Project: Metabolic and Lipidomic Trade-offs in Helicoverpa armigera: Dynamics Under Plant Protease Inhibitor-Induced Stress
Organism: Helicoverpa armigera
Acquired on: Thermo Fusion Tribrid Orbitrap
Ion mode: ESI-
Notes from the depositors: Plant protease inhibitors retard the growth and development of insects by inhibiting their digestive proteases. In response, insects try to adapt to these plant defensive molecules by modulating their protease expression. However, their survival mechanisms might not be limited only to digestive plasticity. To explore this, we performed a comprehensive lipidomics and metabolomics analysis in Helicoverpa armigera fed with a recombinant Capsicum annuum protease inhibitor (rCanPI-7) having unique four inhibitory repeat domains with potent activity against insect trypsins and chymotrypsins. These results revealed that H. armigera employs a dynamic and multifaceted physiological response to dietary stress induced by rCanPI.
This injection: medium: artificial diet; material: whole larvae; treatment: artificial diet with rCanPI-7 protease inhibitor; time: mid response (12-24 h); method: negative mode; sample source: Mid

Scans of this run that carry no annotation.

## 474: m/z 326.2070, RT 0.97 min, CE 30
(133.014 454);
(195.103 378);
(210.122 867);
(269.200 354);
(272.196 362);
(290.184 937);
(299.175 344);
(308.195 999);
(326.206 528)

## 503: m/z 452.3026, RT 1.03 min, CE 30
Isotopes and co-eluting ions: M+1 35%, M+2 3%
(150.158 383);
(329.234 999);
(381.300 394);
(405.790 471);
(406.269 818);
(408.670 359);
(426.199 353)

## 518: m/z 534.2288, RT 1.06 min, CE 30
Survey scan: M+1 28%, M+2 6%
(100.934 999);
(158.976 440)

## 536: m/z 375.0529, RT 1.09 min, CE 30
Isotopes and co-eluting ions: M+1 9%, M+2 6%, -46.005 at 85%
(78.959 498);
(96.993 372);
(105.018 222);
(133.013 155);
(152.985 116);
(155.015 593);
(173.025 62);
(175.021 618);
(196.083 64);
(211.007 187);
(231.013 843);
(247.272 60);
(251.019 62);
(289.035 120);
(309.041 785);
(311.037 73);
(329.047 999);
(329.067 77);
(329.235 80)

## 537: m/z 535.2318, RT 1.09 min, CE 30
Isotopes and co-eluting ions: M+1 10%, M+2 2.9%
(100.934 999);
(101.934 420);
(158.975 425);
(159.975 173);
(288.224 35);
(494.892 39);
(535.240 42)

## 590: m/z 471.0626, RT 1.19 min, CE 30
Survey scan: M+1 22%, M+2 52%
(77.595 190);
(105.931 183);
(108.809 190);
(113.997 222);
(170.573 172);
(173.490 999);
(199.473 232);
(209.307 185);
(209.489 211);
(262.696 187)

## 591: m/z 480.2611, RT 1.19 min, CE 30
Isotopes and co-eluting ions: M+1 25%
(84.009 514);
(119.023 175);
(148.823 515);
(148.835 999);
(148.847 352);
(153.103 168);
(164.932 207);
(168.127 206);
(406.483 221);
(447.009 230)

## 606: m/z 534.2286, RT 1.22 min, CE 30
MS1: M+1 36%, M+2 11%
(77.073 71);
(80.997 79);
(82.009 65);
(100.934 999);
(106.995 69);
(108.994 77);
(158.976 515);
(190.204 83);
(249.186 130);
(250.026 80);
(330.715 79);
(450.360 91);
(529.257 77)

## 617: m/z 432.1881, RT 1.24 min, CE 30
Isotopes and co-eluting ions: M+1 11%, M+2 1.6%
(112.985 501);
(123.855 408);
(129.140 441);
(312.227 593);
(356.172 971);
(386.184 595);
(396.248 999);
(409.303 485)

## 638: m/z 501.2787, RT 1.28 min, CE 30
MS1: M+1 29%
(88.891 27);
(112.985 52);
(148.002 26);
(230.236 29);
(249.964 32);
(297.153 59);
(391.163 29);
(501.278 999)

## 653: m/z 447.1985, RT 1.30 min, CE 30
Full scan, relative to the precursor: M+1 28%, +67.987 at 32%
(86.927 70);
(112.985 570);
(174.956 158);
(181.221 68);
(194.203 71);
(218.026 67);
(233.116 122);
(293.213 134);
(311.223 999);
(379.211 146)

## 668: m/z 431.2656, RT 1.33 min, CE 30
(96.969 999);
(152.996 684);
(233.928 337);
(275.808 410);
(297.153 404);
(311.221 433);
(355.169 854);
(376.844 348);
(385.179 970);
(395.244 644)
